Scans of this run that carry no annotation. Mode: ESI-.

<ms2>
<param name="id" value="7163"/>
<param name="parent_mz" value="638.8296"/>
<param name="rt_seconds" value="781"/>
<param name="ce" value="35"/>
<mz_values>174.955 304.912 434.871 112.985 403.228 213.931 464.078 145.091 162.001 197.133 179.089 443.764 163.139</mz_values>
<intensity_values>1.000 0.758 0.667 0.255 0.246 0.239 0.221 0.215 0.207 0.204 0.203 0.199 0.196</intensity_values>
</ms2>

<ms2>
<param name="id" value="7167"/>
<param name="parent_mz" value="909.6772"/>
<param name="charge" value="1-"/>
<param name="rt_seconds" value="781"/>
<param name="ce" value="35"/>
<mz_values>841.708 316.024 386.097 257.100 284.863 153.901 110.879 106.975</mz_values>
<intensity_values>1.000 0.866 0.814 0.699 0.658 0.575 0.499 0.467</intensity_values>
</ms2>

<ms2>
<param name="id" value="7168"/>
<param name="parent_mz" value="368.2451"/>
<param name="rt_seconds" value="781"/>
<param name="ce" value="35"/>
<mz_values>324.092 296.097 224.076 175.841</mz_values>
<intensity_values>1.000 0.639 0.518 0.281</intensity_values>
</ms2>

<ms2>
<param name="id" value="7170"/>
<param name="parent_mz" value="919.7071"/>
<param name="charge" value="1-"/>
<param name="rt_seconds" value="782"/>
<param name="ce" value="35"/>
<mz_values>742.607 874.703 741.604 610.510 628.521 760.618 840.516 523.411 530.688 609.506 254.050</mz_values>
<intensity_values>1.000 0.403 0.191 0.040 0.023 0.017 0.013 0.012 0.012 0.011 0.011</intensity_values>
</ms2>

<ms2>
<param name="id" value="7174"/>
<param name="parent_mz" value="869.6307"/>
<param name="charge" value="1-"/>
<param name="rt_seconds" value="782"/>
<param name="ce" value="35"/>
<mz_values>292.164 644.173 391.934 132.985 152.944 97.125 97.118 97.102 94.001</mz_values>
<intensity_values>1.000 0.939 0.838 0.784 0.646 0.478 0.454 0.434 0.422</intensity_values>
</ms2>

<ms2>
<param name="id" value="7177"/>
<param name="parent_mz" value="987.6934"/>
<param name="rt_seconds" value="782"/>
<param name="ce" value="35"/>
<mz_values>941.780 687.483 112.985 819.594 302.300 923.776 923.165 814.055 254.718 970.151 892.849 149.953 784.515 301.804 225.966 649.846 246.305 147.866 214.251 107.952</mz_values>
<intensity_values>1.000 0.056 0.055 0.038 0.032 0.030 0.029 0.028 0.027 0.026 0.026 0.026 0.025 0.024 0.024 0.024 0.024 0.024 0.023 0.020</intensity_values>
</ms2>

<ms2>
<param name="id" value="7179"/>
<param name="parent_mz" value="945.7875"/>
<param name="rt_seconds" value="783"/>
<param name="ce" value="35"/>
<mz_values>945.787 112.985 251.906 533.232 331.921 162.133 367.793 426.820 323.334 894.883 331.726 182.806 223.094 107.853 98.075</mz_values>
<intensity_values>1.000 0.300 0.079 0.071 0.068 0.067 0.065 0.064 0.063 0.062 0.061 0.058 0.057 0.040 0.039</intensity_values>
</ms2>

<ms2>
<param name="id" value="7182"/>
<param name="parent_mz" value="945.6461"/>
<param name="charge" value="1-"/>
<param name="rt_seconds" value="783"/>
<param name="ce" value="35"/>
<mz_values>112.985 696.050 505.917 150.149 151.143 130.037 105.109</mz_values>
<intensity_values>1.000 0.689 0.660 0.545 0.493 0.492 0.367</intensity_values>
</ms2>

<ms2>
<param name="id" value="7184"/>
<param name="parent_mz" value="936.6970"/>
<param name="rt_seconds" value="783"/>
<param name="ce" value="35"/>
<mz_values>880.724 800.972 421.368 331.811 429.927 206.870 155.929 120.142 112.839 108.087 98.081</mz_values>
<intensity_values>1.000 0.876 0.843 0.769 0.708 0.680 0.599 0.556 0.425 0.412 0.395</intensity_values>
</ms2>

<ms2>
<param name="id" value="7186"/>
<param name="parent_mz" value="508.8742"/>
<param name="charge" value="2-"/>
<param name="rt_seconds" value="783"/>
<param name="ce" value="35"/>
<mz_values>304.912 174.955 173.407 372.900 440.885 927.336 615.407 463.631 174.300 210.270 120.483 114.259 133.383 124.015 144.542 114.204 100.099 106.061</mz_values>
<intensity_values>1.000 0.508 0.358 0.129 0.046 0.045 0.040 0.036 0.035 0.033 0.030 0.028 0.028 0.027 0.026 0.024 0.023 0.023</intensity_values>
</ms2>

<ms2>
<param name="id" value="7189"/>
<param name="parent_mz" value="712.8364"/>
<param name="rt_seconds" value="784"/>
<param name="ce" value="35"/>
<mz_values>304.914 174.957 440.890 372.900 592.817 603.442 364.862 517.498 405.956 195.206 157.996 130.079</mz_values>
<intensity_values>1.000 0.765 0.400 0.212 0.172 0.167 0.166 0.161 0.155 0.154 0.145 0.144</intensity_values>
</ms2>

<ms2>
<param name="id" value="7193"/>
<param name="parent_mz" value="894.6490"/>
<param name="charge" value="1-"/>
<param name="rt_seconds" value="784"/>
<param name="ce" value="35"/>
<mz_values>622.335 623.103 724.909 400.342 306.241 146.921 151.877 137.052 109.085 104.006</mz_values>
<intensity_values>1.000 0.880 0.854 0.808 0.745 0.717 0.569 0.566 0.460 0.399</intensity_values>
</ms2>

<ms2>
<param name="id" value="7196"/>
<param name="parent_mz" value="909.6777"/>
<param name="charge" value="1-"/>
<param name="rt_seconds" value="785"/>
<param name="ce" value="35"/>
<mz_values>721.574 577.419 437.168 462.053 342.101 274.027 197.031 259.896 126.096 135.860</mz_values>
<intensity_values>1.000 0.967 0.961 0.927 0.888 0.810 0.768 0.760 0.620 0.603</intensity_values>
</ms2>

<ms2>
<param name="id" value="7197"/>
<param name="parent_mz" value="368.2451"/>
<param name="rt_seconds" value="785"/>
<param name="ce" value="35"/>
<mz_values>296.097 324.091 224.075 108.012 226.242 78.094 134.934 82.951 104.068 316.966 160.953</mz_values>
<intensity_values>1.000 0.906 0.579 0.413 0.408 0.395 0.389 0.380 0.380 0.380 0.378</intensity_values>
</ms2>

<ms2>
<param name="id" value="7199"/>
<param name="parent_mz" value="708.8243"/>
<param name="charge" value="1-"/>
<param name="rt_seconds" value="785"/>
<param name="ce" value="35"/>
<mz_values>174.956 368.889 164.927 300.902 242.943 436.878 552.731 659.396 405.273 396.864 356.101 340.077 89.069 155.859 225.084</mz_values>
<intensity_values>1.000 0.993 0.950 0.636 0.459 0.429 0.389 0.374 0.372 0.344 0.342 0.340 0.339 0.338 0.325</intensity_values>
</ms2>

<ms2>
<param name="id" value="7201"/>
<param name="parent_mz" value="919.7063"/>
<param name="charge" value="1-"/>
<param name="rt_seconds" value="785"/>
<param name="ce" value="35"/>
<mz_values>742.607 874.703 741.604 610.509 760.615 628.519 392.907 563.848 512.095</mz_values>
<intensity_values>1.000 0.483 0.213 0.031 0.024 0.022 0.011 0.011 0.011</intensity_values>
</ms2>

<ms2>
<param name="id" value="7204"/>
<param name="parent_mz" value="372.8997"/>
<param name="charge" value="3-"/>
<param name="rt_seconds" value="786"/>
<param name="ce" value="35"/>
<mz_values>174.955 304.912 173.407 146.960 147.312 147.321 147.293 147.331 147.302 746.298 309.900 217.245 597.769 335.862 524.237 568.414 431.677 218.705 236.436 143.432 149.649 203.893</mz_values>
<intensity_values>1.000 0.961 0.389 0.289 0.181 0.110 0.073 0.071 0.070 0.067 0.054 0.054 0.054 0.053 0.053 0.052 0.048 0.048 0.048 0.046 0.046 0.044</intensity_values>
</ms2>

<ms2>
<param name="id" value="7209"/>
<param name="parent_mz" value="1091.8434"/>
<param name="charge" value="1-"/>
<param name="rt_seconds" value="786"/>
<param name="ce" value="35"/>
<mz_values>845.773 442.751 862.054 498.513 368.195 599.129 198.208 126.925 126.948 174.930 177.960 227.118 120.086 113.947</mz_values>
<intensity_values>1.000 0.908 0.843 0.814 0.811 0.806 0.761 0.667 0.640 0.631 0.627 0.626 0.574 0.487</intensity_values>
</ms2>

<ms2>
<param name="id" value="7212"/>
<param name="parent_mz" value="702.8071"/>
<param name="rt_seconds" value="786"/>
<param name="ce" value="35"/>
<mz_values>304.915 294.886 164.928 174.956 186.041 447.162 99.858 172.144 88.911 430.861 570.698 202.024 144.075 93.090 116.086</mz_values>
<intensity_values>1.000 0.834 0.806 0.628 0.349 0.306 0.302 0.298 0.291 0.291 0.288 0.288 0.282 0.278 0.269</intensity_values>
</ms2>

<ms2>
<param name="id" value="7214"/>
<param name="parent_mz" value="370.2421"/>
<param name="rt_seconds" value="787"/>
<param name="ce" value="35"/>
<mz_values>112.985 68.995 161.018 147.959 146.127 132.085 166.893</mz_values>
<intensity_values>1.000 0.680 0.538 0.517 0.507 0.503 0.495</intensity_values>
</ms2>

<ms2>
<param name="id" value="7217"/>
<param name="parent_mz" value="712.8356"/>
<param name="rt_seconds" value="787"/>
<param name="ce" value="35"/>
<mz_values>304.915 174.957 440.889 376.171 194.825 152.983 206.949 447.330 699.015 134.148 153.947 91.019 250.044</mz_values>
<intensity_values>1.000 0.560 0.175 0.144 0.139 0.137 0.134 0.133 0.129 0.123 0.118 0.118 0.114</intensity_values>
</ms2>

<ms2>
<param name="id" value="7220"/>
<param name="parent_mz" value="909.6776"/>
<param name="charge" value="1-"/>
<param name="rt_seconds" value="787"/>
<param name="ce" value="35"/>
<mz_values>384.846 449.280 203.046 227.870 427.232 184.079 170.827 190.108 96.888 148.124 112.977 115.064</mz_values>
<intensity_values>1.000 0.989 0.971 0.954 0.938 0.923 0.841 0.777 0.719 0.713 0.627 0.626</intensity_values>
</ms2>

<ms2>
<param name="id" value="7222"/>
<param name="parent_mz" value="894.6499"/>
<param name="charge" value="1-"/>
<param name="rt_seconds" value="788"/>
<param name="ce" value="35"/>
<mz_values>173.406 147.313 147.294 147.304 147.331 521.800 147.322 770.879 273.486 147.285 263.193 147.340 188.754 146.229 116.809 144.576 101.691 111.162 107.204</mz_values>
<intensity_values>1.000 0.586 0.191 0.190 0.169 0.158 0.154 0.144 0.135 0.134 0.128 0.125 0.119 0.105 0.105 0.101 0.092 0.088 0.080</intensity_values>
</ms2>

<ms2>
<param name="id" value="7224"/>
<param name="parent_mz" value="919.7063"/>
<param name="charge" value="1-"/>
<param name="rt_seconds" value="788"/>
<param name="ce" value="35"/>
<mz_values>742.606 874.702 741.604 610.508 628.520 609.507 742.527 760.615 776.544 627.520</mz_values>
<intensity_values>1.000 0.397 0.205 0.037 0.023 0.020 0.014 0.011 0.010 0.010</intensity_values>
</ms2>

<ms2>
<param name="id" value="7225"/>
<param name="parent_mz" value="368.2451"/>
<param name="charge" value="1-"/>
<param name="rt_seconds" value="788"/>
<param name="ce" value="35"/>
<mz_values>324.092 296.097 224.076 227.034 84.035 73.086 65.009 214.087</mz_values>
<intensity_values>1.000 0.570 0.568 0.475 0.460 0.441 0.424 0.417</intensity_values>
</ms2>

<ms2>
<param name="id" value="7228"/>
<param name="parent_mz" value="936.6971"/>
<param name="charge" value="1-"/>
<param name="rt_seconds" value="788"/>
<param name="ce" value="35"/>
<mz_values>680.654 562.245 578.994 400.493 680.594 210.765 376.772 307.760 179.881 146.149 119.038</mz_values>
<intensity_values>1.000 0.897 0.890 0.844 0.838 0.792 0.780 0.746 0.678 0.661 0.542</intensity_values>
</ms2>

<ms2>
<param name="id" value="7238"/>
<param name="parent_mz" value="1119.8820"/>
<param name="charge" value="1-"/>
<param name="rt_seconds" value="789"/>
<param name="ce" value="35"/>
<mz_values>942.784 941.780 1056.870 731.913 876.069 471.676 1014.950 1009.417 590.062 239.040 168.087 109.919 112.844</mz_values>
<intensity_values>1.000 0.179 0.146 0.081 0.081 0.079 0.075 0.074 0.073 0.070 0.062 0.042 0.042</intensity_values>
</ms2>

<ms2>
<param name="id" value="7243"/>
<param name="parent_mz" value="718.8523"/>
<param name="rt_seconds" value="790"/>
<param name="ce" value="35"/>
<mz_values>174.956 310.931 127.948 471.986 104.142 533.900 150.924 162.874</mz_values>
<intensity_values>1.000 0.246 0.175 0.166 0.163 0.144 0.142 0.141</intensity_values>
</ms2>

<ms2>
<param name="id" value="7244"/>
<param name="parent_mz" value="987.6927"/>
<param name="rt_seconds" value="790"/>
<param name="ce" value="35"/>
<mz_values>941.780 923.770 112.985 941.665 970.419 892.503 687.480 708.934 607.902 620.413 274.833 141.852 250.176 199.820 168.947 140.160 101.122 104.109</mz_values>
<intensity_values>1.000 0.030 0.030 0.028 0.027 0.026 0.025 0.022 0.021 0.020 0.019 0.019 0.018 0.018 0.017 0.015 0.014 0.014</intensity_values>
</ms2>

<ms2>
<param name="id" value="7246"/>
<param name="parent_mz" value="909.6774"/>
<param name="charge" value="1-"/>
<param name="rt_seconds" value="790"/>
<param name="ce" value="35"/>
<mz_values>590.456 724.424 592.262 263.204 187.950 97.119 110.034</mz_values>
<intensity_values>1.000 0.979 0.908 0.858 0.808 0.578 0.523</intensity_values>
</ms2>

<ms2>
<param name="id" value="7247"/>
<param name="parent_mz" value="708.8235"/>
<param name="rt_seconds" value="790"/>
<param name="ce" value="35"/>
<mz_values>174.956 164.927 232.915 368.890 658.141 496.416 576.791 462.455 132.925 127.941 206.045 118.147</mz_values>
<intensity_values>1.000 0.650 0.472 0.455 0.405 0.378 0.337 0.335 0.324 0.307 0.303 0.289</intensity_values>
</ms2>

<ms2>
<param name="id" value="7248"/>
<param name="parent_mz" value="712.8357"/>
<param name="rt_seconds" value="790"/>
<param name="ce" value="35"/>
<mz_values>304.915 174.956 440.890 150.107 470.477 317.935 344.079 435.294 503.467 342.945</mz_values>
<intensity_values>1.000 0.502 0.216 0.139 0.133 0.128 0.128 0.121 0.117 0.115</intensity_values>
</ms2>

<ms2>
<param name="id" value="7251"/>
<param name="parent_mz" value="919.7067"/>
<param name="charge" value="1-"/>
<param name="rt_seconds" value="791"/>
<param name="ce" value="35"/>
<mz_values>742.608 874.703 741.605 610.510 628.520 874.802 627.520 658.308 140.061 648.184 325.243</mz_values>
<intensity_values>1.000 0.398 0.196 0.028 0.024 0.017 0.013 0.013 0.011 0.010 0.010</intensity_values>
</ms2>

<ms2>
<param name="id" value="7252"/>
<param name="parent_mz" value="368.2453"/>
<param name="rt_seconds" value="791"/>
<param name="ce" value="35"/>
<mz_values>224.076 324.091 296.096 274.739 276.949 201.122</mz_values>
<intensity_values>1.000 0.977 0.739 0.494 0.457 0.435</intensity_values>
</ms2>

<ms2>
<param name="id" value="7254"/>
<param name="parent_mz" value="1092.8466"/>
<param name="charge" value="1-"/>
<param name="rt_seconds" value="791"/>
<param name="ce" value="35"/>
<mz_values>855.955 514.117 445.402 684.193 295.685 625.958 324.116 117.897 113.021</mz_values>
<intensity_values>1.000 0.966 0.914 0.905 0.859 0.808 0.798 0.606 0.523</intensity_values>
</ms2>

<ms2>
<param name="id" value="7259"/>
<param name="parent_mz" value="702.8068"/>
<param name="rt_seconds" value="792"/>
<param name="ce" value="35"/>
<mz_values>304.915 294.886 174.956 164.927 407.323 304.896 146.961 252.313 306.782 606.384 196.057 146.046</mz_values>
<intensity_values>1.000 0.615 0.553 0.493 0.297 0.294 0.279 0.276 0.265 0.262 0.260 0.246</intensity_values>
</ms2>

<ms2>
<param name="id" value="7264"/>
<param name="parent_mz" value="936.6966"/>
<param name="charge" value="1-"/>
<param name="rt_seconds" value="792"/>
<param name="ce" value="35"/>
<mz_values>891.619 520.786 883.804 134.832 96.928</mz_values>
<intensity_values>1.000 0.112 0.112 0.068 0.048</intensity_values>
</ms2>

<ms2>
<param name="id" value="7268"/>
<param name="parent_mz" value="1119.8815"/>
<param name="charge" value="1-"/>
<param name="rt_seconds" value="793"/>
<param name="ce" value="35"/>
<mz_values>942.784 941.786 400.454 1108.945 959.376 539.065 467.228 148.006 477.242 174.002 153.893 117.994 121.027</mz_values>
<intensity_values>1.000 0.131 0.095 0.093 0.092 0.091 0.090 0.083 0.079 0.078 0.066 0.063 0.049</intensity_values>
</ms2>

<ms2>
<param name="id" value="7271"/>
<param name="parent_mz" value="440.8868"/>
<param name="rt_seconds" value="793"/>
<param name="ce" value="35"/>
<mz_values>174.955 304.913 146.961 134.965 297.317 151.874 89.011 160.066 118.949 313.748 208.054</mz_values>
<intensity_values>1.000 0.661 0.271 0.052 0.050 0.049 0.048 0.048 0.047 0.045 0.040</intensity_values>
</ms2>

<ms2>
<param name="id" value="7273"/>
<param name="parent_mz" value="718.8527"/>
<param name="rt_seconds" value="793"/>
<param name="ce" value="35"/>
<mz_values>174.957 242.944 310.931 672.360 378.919 310.352 567.164 365.178 213.753 144.952 100.029 87.992 348.752 242.896 103.007</mz_values>
<intensity_values>1.000 0.442 0.336 0.260 0.206 0.167 0.161 0.161 0.139 0.139 0.137 0.135 0.133 0.133 0.113</intensity_values>
</ms2>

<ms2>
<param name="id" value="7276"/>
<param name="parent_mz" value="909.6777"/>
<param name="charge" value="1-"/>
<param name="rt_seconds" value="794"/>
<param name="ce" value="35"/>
<mz_values>582.363 760.860 728.379 548.612 377.378 187.942 127.951</mz_values>
<intensity_values>1.000 0.982 0.948 0.877 0.825 0.792 0.527</intensity_values>
</ms2>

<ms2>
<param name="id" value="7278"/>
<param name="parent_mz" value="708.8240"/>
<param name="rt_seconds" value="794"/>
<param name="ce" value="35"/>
<mz_values>174.956 164.927 232.914 368.890 436.879 242.942 139.125 90.096 532.623 179.870 316.131 137.998 92.928 304.913 313.179</mz_values>
<intensity_values>1.000 0.767 0.760 0.468 0.463 0.453 0.385 0.372 0.364 0.358 0.354 0.349 0.339 0.339 0.336</intensity_values>
</ms2>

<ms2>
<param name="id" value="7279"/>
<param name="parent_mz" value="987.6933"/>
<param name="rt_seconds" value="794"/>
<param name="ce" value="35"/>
<mz_values>941.781 112.985 687.482 923.774 609.685 527.294 223.960 300.047 264.078 154.147 189.007 219.892 319.130 173.150 127.953</mz_values>
<intensity_values>1.000 0.050 0.043 0.031 0.026 0.022 0.021 0.020 0.019 0.019 0.018 0.018 0.018 0.017 0.013</intensity_values>
</ms2>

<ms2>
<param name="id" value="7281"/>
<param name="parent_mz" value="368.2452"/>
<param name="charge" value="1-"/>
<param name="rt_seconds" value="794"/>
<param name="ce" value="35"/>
<mz_values>324.092 224.076 199.044 323.810 300.204 270.055 61.897 155.025 181.782 323.185 116.138</mz_values>
<intensity_values>1.000 0.717 0.309 0.289 0.286 0.274 0.274 0.264 0.256 0.249 0.244</intensity_values>
</ms2>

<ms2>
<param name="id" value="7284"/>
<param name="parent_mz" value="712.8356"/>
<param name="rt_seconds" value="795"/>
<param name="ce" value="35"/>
<mz_values>304.915 174.956 440.889 372.902 599.383 170.035 365.135 507.958 371.835 159.182 84.944</mz_values>
<intensity_values>1.000 0.745 0.326 0.252 0.189 0.176 0.173 0.168 0.168 0.162 0.151</intensity_values>
</ms2>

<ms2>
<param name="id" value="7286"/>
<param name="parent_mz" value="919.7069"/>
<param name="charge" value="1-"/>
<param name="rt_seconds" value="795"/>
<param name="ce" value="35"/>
<mz_values>742.607 874.703 741.604 610.511 628.520 742.527 760.616 627.517 609.509 413.285</mz_values>
<intensity_values>1.000 0.479 0.198 0.028 0.021 0.019 0.018 0.016 0.013 0.011</intensity_values>
</ms2>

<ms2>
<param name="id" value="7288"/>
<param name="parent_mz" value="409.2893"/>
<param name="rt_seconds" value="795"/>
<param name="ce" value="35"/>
<mz_values>131.932 104.051 366.059 129.886</mz_values>
<intensity_values>1.000 0.953 0.940 0.882</intensity_values>
</ms2>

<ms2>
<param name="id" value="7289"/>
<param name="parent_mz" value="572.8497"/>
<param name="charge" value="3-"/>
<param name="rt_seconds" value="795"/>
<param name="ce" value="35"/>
<mz_values>232.913 173.409 368.888 164.926 300.900 174.955 147.310 147.320 242.943 173.400 436.875 147.329 494.222 147.292 320.357 147.300 275.257 262.566 194.888 169.314 157.374 148.967</mz_values>
<intensity_values>1.000 0.928 0.917 0.899 0.780 0.678 0.531 0.358 0.302 0.292 0.272 0.203 0.191 0.183 0.178 0.172 0.167 0.153 0.151 0.144 0.138 0.136</intensity_values>
</ms2>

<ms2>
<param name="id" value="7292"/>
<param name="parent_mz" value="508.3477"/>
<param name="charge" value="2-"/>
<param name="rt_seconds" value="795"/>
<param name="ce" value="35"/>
<mz_values>304.912 174.955 173.406 372.900 393.666 995.716 795.169 312.308 326.855 849.767 878.355 287.907 369.111 224.227 197.207 145.644 125.560 184.963 150.008 150.730 118.933 119.124</mz_values>
<intensity_values>1.000 0.475 0.271 0.121 0.038 0.038 0.037 0.037 0.036 0.035 0.034 0.030 0.029 0.028 0.027 0.027 0.027 0.027 0.024 0.024 0.021 0.021</intensity_values>
</ms2>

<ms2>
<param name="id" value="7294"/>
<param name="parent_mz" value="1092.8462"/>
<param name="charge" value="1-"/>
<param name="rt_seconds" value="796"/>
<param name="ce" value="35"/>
<mz_values>996.459 891.643 382.273 197.073 126.938 122.893</mz_values>
<intensity_values>1.000 0.945 0.883 0.805 0.629 0.609</intensity_values>
</ms2>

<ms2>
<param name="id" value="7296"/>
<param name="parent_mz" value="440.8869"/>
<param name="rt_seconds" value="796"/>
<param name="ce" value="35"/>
<mz_values>174.955 304.913 146.960 431.898 173.886 439.110 394.178 94.878 168.041</mz_values>
<intensity_values>1.000 0.908 0.253 0.052 0.043 0.042 0.042 0.041 0.038</intensity_values>
</ms2>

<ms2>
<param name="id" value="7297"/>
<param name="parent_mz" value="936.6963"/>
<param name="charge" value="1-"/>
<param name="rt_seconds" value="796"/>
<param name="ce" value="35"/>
<mz_values>632.523 523.635 837.917 784.293 756.443 450.956 252.841 356.238 209.061 128.959 141.828 128.983</mz_values>
<intensity_values>1.000 0.954 0.907 0.887 0.812 0.771 0.771 0.771 0.638 0.534 0.506 0.485</intensity_values>
</ms2>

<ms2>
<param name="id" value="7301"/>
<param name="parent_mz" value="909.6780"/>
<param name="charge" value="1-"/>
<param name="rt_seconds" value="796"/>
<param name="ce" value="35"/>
<mz_values>675.638 705.561 706.297 310.156 416.394 284.775 397.156 170.104</mz_values>
<intensity_values>1.000 0.990 0.959 0.890 0.852 0.845 0.794 0.749</intensity_values>
</ms2>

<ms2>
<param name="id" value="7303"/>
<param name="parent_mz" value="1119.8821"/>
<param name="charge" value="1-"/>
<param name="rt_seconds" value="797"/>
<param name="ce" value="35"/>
<mz_values>941.781 1055.864 302.236 533.511 417.850 757.138 778.998 556.913 471.683 640.546 538.943 122.968 109.920</mz_values>
<intensity_values>1.000 0.091 0.069 0.067 0.063 0.059 0.057 0.057 0.057 0.057 0.053 0.041 0.036</intensity_values>
</ms2>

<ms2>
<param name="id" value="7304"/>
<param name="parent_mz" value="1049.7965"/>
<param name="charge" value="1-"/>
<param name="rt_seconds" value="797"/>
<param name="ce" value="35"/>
<mz_values>493.787 643.569 492.778 359.738 162.051</mz_values>
<intensity_values>1.000 0.966 0.933 0.852 0.681</intensity_values>
</ms2>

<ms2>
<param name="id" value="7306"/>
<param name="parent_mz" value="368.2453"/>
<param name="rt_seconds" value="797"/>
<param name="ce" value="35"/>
<mz_values>324.091 296.098 199.045 224.076 252.283 278.819</mz_values>
<intensity_values>1.000 0.861 0.682 0.502 0.438 0.371</intensity_values>
</ms2>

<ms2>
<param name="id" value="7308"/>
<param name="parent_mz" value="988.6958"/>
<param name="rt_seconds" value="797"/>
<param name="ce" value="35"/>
<mz_values>942.783 112.985 506.588 843.906 575.692 401.311 170.159 136.886 113.073 99.851 104.114</mz_values>
<intensity_values>1.000 0.039 0.038 0.038 0.036 0.029 0.026 0.025 0.020 0.018 0.017</intensity_values>
</ms2>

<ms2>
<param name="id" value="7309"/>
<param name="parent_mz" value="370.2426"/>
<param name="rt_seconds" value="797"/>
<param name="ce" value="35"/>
<mz_values>112.985 68.995 123.851 199.802 253.830 367.703 150.159 194.772</mz_values>
<intensity_values>1.000 0.872 0.565 0.546 0.542 0.530 0.508 0.498</intensity_values>
</ms2>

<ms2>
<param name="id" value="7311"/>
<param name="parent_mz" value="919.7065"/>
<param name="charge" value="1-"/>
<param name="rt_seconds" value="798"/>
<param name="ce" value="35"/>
<mz_values>742.607 874.702 741.604 610.510 760.617 628.523 609.506 571.128 258.817</mz_values>
<intensity_values>1.000 0.445 0.217 0.025 0.018 0.015 0.015 0.011 0.010</intensity_values>
</ms2>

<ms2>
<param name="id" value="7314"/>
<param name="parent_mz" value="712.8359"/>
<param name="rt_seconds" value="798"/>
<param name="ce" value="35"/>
<mz_values>304.915 174.956 440.890 372.902 523.909 371.854 468.509 93.079 93.934</mz_values>
<intensity_values>1.000 0.531 0.227 0.180 0.130 0.121 0.115 0.107 0.107</intensity_values>
</ms2>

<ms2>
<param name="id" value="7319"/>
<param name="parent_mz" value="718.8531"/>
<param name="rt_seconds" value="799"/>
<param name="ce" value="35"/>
<mz_values>174.957 242.944 310.931 378.918 414.472 98.032 142.068 636.741</mz_values>
<intensity_values>1.000 0.634 0.358 0.229 0.206 0.176 0.174 0.172</intensity_values>
</ms2>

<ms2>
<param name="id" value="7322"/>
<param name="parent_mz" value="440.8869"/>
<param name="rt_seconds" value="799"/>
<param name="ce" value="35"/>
<mz_values>174.955 304.913 146.960 415.972 78.040 132.173 359.653 288.933 265.091 104.062 224.028</mz_values>
<intensity_values>1.000 0.843 0.386 0.060 0.051 0.050 0.050 0.049 0.048 0.045 0.043</intensity_values>
</ms2>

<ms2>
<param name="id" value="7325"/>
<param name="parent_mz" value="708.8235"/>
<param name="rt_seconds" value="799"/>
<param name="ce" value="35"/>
<mz_values>164.928 174.956 232.915 300.904 281.795 243.190 551.785 379.415 590.247</mz_values>
<intensity_values>1.000 0.968 0.421 0.410 0.326 0.302 0.291 0.286 0.275</intensity_values>
</ms2>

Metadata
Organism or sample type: Homo sapiens
Mass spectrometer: Obitrap ID-X Tribrid
Study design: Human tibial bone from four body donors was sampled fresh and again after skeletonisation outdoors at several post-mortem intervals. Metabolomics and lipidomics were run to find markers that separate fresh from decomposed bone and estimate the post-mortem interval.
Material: tibial bone
Method: HILIC, negative ESI, metabolomics
Time: 790 days post-mortem
Clinical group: deceased body donor
Decomposition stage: Skeletonised
Project: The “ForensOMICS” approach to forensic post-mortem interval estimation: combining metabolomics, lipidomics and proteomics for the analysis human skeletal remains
